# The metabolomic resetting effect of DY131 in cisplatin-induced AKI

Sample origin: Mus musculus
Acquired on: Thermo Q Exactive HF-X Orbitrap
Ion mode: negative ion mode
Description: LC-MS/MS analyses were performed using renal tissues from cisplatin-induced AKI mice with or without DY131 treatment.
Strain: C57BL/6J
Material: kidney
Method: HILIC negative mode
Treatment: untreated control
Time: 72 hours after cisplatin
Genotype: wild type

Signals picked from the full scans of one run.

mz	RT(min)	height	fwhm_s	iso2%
206.154	3.60	7.2e4	25	-
296.099	3.60	4.9e4	5	-
610.408	3.62	1.4e5	4	-
303.232	3.62	9.3e4	5	-
241.072	3.62	4.5e4	25	-
187.097	3.62	3.8e4	17	-
186.076	3.64	1.7e5	5	-
138.018	3.64	9.9e4	7	-
460.282	3.64	9.0e4	4	-
143.107	3.64	7.1e4	23	-
781.504	3.65	1.9e5	5	-
838.559	3.65	8.8e4	6	-
244.082	3.65	6.5e4	12	-
225.168	3.65	5.8e4	15	-
91.029	3.65	3.1e4	16	-
283.264	3.67	1.8e5	7	-
214.107	3.67	1.7e5	26	-
268.155	3.67	1.5e5	4	-
621.388	3.67	1.3e5	5	-
229.155	3.67	8.1e4	5	-
137.034	3.67	5.4e4	16	-
151.060	3.68	1.4e5	37	-
796.514	3.68	1.3e5	5	-
780.483	3.68	1.0e5	5	-
180.027	3.68	7.2e4	17	-
245.012	3.68	5.8e4	4	-
183.076	3.68	5.1e4	18	-
240.098	3.70	6.8e4	13	-
788.542	3.71	2.0e5	6	-
325.089	3.71	6.5e4	13	-
172.060	3.71	4.6e4	5	-
557.319	3.73	2.2e5	5	-
530.301	3.73	1.8e5	4	-
566.383	3.73	1.7e5	4	-
760.511	3.73	1.3e5	5	-
758.496	3.73	1.2e5	6	-
409.235	3.73	1.1e5	5	-
596.357	3.73	1.1e5	5	-
110.035	3.73	9.5e4	22	-
254.114	3.73	8.9e4	13	-
93.008	3.73	5.4e4	21	-
284.267	3.73	3.3e4	15	-
552.328	3.74	9.5e4	4	-
133.049	3.74	7.7e4	14	-
196.001	3.74	4.5e4	22	-
152.034	3.76	9.5e4	22	-
182.012	3.76	7.4e4	4	-
200.092	3.76	3.6e4	15	-
317.109	3.76	3.3e4	6	-
209.092	3.76	3.0e4	5	-
390.170	3.77	4.6e4	4	-
202.025	3.77	3.5e4	7	-
268.130	3.77	1.9e4	4	-
84.044	3.79	1.6e5	5	-
143.107	3.79	7.0e4	14	-
132.867	3.79	6.5e4	8	-
275.023	3.79	2.1e4	5	-
100.003	3.80	5.3e4	6	-
225.018	3.80	4.2e4	4	-
71.013	3.80	2.1e4	6	-
148.006	3.82	2.2e5	5	-
284.125	3.82	3.4e4	6	-
219.977	3.82	2.0e4	6	-
197.042	3.83	1.8e5	10	-
218.006	3.83	6.0e4	14	-
170.023	3.83	4.9e4	13	-
138.952	3.83	4.6e4	6	-
185.081	3.83	3.1e4	12	-
228.992	3.83	2.8e4	6	-
146.965	3.85	1.3e5	6	-
226.996	3.85	7.6e4	7	-
114.001	3.85	7.5e4	11	-
103.980	3.85	4.8e4	13	-
80.964	3.85	3.1e4	6	-
213.016	3.85	2.9e4	8	-
156.990	3.86	1.4e5	15	-
438.298	3.86	1.2e5	4	-
116.933	3.86	1.1e5	6	-
699.417	3.86	3.6e4	4	-
259.013	3.86	2.4e4	7	-
180.999	3.88	1.8e5	4	-
273.127	3.88	1.5e5	4	-
160.006	3.88	1.1e5	6	-
214.021	3.89	1.5e5	6	-
203.022	3.91	4.3e4	17	-
108.019	3.92	2.3e5	6	-
231.991	3.92	1.8e5	5	-
105.978	3.92	1.5e5	18	-
114.018	3.92	7.1e4	5	-
92.024	3.94	1.3e5	4	-
138.018	3.94	1.1e5	88	-
131.993	3.96	1.8e5	6	-
305.047	3.96	1.3e5	5	-
126.030	3.96	9.2e4	10	-
149.968	3.96	7.4e4	19	-
73.028	3.96	5.1e4	45	-
157.122	3.97	1.0e5	83	-
841.183	3.97	7.1e4	4	-
148.039	3.99	8.9e4	12	-
125.899	3.99	8.1e4	17	-
